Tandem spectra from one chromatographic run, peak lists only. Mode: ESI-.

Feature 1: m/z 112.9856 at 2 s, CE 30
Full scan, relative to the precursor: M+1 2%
68.9381 999
97.4394 728
97.5827 363
90.0682 316

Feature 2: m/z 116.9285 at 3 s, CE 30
69.2015 999
97.4391 822
86.4176 395
71.2993 354
65.0392 348
93.7281 304

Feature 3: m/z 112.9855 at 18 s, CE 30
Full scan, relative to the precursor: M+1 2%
70.6048 999
68.1123 846
69.0364 838
50.4083 777
74.0156 769
79.0928 739
59.3989 716
63.7547 673
55.2462 668

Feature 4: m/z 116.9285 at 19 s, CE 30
91.1551 999
74.4075 936
66.8333 793
62.8603 746

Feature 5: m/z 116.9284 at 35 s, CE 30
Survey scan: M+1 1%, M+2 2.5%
102.2782 999
54.5559 977
53.3374 944
69.7236 882
95.9488 857
52.6321 802
65.7977 774

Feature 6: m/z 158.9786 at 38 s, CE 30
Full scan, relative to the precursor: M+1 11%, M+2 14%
130.9834 999
102.9885 461
131.9843 67

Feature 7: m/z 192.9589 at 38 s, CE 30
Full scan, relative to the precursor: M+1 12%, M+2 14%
61.9883 999
164.9638 803
192.9588 109
165.9644 50
120.9540 49
148.9493 47

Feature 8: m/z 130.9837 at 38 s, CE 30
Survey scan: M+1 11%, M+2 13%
102.9889 999
97.4393 967
69.7409 923
68.7099 553
50.3783 546
110.5359 533
69.1838 522
52.5852 502
94.1695 490
67.7306 479

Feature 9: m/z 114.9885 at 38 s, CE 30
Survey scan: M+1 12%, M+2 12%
70.5993 999
58.9705 744

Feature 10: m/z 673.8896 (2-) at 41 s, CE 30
158.9783 999
272.9585 822
130.9834 296
273.9599 295
274.9569 288
159.9796 139
386.9391 125
388.9389 99
160.9753 85
502.9198 79
387.9406 76
500.9180 67
174.9558 55
501.9205 51
552.0569 50

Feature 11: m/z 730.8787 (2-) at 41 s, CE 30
158.9783 999
272.9585 971
274.9568 382
273.9597 328
502.9184 307
130.9834 188
730.8785 175
616.8981 165
159.9796 155
386.9394 148
500.9192 141
160.9754 136
501.9205 131
388.9374 120
387.9404 72
503.9182 67
617.9023 46

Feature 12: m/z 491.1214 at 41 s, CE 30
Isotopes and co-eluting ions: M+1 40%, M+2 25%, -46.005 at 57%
311.1099 999
355.0854 937
401.1406 664
130.9837 473
158.9784 391
160.9758 346
239.0877 314
240.9693 276
445.1158 252
274.9578 226
184.9947 222
444.8965 220
257.1002 207
254.9847 200
281.1002 177
174.9561 170
132.9811 160
323.1096 156

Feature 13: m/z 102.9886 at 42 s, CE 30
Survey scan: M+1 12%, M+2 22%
68.5797 999
97.4407 747
65.4871 318
59.6119 285

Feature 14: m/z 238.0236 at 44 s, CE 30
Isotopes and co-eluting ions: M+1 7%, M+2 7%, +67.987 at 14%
154.0620 999
137.0353 56
93.0456 44

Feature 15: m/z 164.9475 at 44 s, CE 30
96.9599 999
136.9399 66

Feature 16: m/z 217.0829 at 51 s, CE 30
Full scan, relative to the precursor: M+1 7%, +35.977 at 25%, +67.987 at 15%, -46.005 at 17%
88.0403 999
173.0927 865
128.0351 655
217.0849 563
199.0718 450
129.1031 298
127.0399 225
155.0348 224
146.0457 223
200.0565 204
87.0562 201
131.0822 175
102.0558 158
155.0819 158
145.0980 128
89.0243 126
199.0251 119
156.0664 118

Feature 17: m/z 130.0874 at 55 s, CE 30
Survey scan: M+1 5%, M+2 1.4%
70.6050 999
85.8804 979
123.2353 852
100.1449 738
52.0678 723
61.6255 660

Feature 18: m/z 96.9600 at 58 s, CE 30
96.9599 999
78.9590 116
79.9573 41

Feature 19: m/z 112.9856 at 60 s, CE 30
97.4391 999
82.8553 854
107.9509 840
102.1360 798

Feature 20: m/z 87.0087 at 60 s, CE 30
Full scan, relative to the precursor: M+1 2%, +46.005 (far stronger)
87.0087 999
59.0137 75
59.9656 57
55.9377 56

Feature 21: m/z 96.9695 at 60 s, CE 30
78.9589 999
79.9573 335

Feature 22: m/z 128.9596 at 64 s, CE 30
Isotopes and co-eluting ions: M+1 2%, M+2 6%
123.5825 999
51.5363 927
120.4935 828
66.2547 796
66.5472 736
71.1089 707

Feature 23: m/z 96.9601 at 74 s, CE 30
96.9599 999
78.9589 256
79.9572 45

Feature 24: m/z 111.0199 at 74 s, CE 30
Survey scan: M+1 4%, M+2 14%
52.2028 999

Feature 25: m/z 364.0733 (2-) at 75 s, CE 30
197.0218 999
364.0732 716
78.9589 581
215.0324 353
96.9694 266
333.0953 141
315.0857 86
296.0362 75
413.0587 57
395.0489 46
276.9880 46

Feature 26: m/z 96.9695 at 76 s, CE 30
78.9590 999
79.9573 160

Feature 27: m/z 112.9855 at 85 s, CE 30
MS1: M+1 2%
68.5330 999
97.4402 639
110.7724 286
67.1378 233
62.9726 227

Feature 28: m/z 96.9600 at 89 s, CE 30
96.9599 999
78.9590 359
79.9573 52
68.3009 22

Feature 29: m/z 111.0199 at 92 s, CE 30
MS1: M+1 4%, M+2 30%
64.7052 999
104.7141 970
63.2307 910

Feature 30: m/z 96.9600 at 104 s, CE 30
96.9600 999
78.9590 614
79.9573 39

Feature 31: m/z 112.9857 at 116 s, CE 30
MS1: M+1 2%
96.2542 999
62.1423 957
52.2740 880
74.7942 872
56.9612 811
58.6194 779

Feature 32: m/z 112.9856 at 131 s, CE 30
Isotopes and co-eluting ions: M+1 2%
51.5219 999
98.9723 959
54.6183 842
53.3016 817
100.7894 788

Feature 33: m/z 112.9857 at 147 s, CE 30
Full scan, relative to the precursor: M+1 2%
78.2830 999
70.0478 802

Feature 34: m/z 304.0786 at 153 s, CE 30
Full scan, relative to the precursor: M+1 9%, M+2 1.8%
61.9883 999
68.5304 94
97.4405 65

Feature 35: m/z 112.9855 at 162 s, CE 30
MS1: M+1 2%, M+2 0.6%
100.7560 999
59.6193 959
64.4298 909
54.3854 905
57.2542 889
98.9662 865

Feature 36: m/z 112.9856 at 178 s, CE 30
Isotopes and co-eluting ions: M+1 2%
77.0824 999
67.7919 983
52.0596 923
52.3131 829
58.3933 813
104.7318 785
105.1321 772
56.4910 764
104.4177 724

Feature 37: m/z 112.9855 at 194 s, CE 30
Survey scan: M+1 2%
50.0856 999
63.4654 979

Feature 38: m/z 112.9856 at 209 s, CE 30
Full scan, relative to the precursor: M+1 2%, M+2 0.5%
65.1452 999
87.4921 994
59.1038 985
50.3534 980
89.0653 958
57.7268 933
92.2640 932
98.1319 822
57.0452 799

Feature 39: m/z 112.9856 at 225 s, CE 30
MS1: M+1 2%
51.9764 999
110.5260 941
66.7305 882
108.8685 882
67.0876 783

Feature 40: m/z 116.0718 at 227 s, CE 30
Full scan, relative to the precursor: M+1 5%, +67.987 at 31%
107.1003 999
88.4248 865
76.7760 853
103.9156 727

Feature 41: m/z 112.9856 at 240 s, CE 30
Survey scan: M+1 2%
74.8639 999
103.3520 896
94.0035 886
93.5550 853

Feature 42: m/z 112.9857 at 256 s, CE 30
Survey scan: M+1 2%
68.3537 999
97.4409 795
68.3498 732
51.0969 337
75.8646 322
80.9509 313
95.6457 312

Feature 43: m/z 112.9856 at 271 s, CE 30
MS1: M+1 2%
83.8218 999
69.6062 875
70.6325 811
50.3282 747

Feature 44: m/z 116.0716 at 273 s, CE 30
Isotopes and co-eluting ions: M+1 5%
70.6111 999
59.8166 881

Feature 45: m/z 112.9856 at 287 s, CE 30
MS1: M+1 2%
68.3452 999
111.0744 937
76.0366 727
56.3103 699

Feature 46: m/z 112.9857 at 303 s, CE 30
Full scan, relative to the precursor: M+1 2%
91.9840 999

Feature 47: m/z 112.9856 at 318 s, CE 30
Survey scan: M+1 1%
97.3675 999
78.6312 940
63.9991 921
109.0703 919
58.5918 889
97.4368 887
101.3737 861

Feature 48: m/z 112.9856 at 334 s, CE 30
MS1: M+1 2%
72.0695 999
52.8617 978
57.1361 941
111.0662 918
90.8705 912

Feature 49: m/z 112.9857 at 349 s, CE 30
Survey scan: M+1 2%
88.1988 999
78.1870 869
52.5463 838

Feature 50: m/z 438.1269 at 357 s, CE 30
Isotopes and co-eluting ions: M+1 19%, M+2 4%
61.9883 999

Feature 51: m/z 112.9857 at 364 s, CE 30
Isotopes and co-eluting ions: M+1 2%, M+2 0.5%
72.0677 999
63.9094 943

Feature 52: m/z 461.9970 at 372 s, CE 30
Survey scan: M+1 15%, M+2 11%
61.9883 999

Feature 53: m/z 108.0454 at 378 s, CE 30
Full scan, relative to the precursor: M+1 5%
74.3838 999
91.2834 930
94.6236 930
57.0277 891

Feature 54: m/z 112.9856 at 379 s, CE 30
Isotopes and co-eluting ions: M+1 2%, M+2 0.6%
89.5759 999
79.9472 861
54.5401 818
95.1621 770

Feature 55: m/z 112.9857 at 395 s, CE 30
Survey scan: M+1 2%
97.4409 999
55.8217 780
57.4486 780
66.7766 746
60.0009 712
74.2682 700
57.4375 618

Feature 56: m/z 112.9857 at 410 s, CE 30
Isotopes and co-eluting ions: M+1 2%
53.1227 999
57.7980 944
51.8389 907
50.2322 888
50.9358 864

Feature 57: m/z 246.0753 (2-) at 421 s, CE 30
246.0750 999
96.9600 733
395.1886 139
184.0769 52
202.0873 48
98.0245 46

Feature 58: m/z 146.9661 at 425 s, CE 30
61.9884 999
67.8732 261
102.9486 150
97.4403 136
67.8693 53

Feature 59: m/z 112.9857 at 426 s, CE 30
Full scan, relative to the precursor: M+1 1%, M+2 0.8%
90.7137 999
54.6281 997
57.0281 893

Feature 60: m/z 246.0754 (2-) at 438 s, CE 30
246.0750 999
96.9600 653
395.1899 116
204.0859 39
75.0073 38

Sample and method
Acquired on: Thermo Scientific Q Exactive Plus
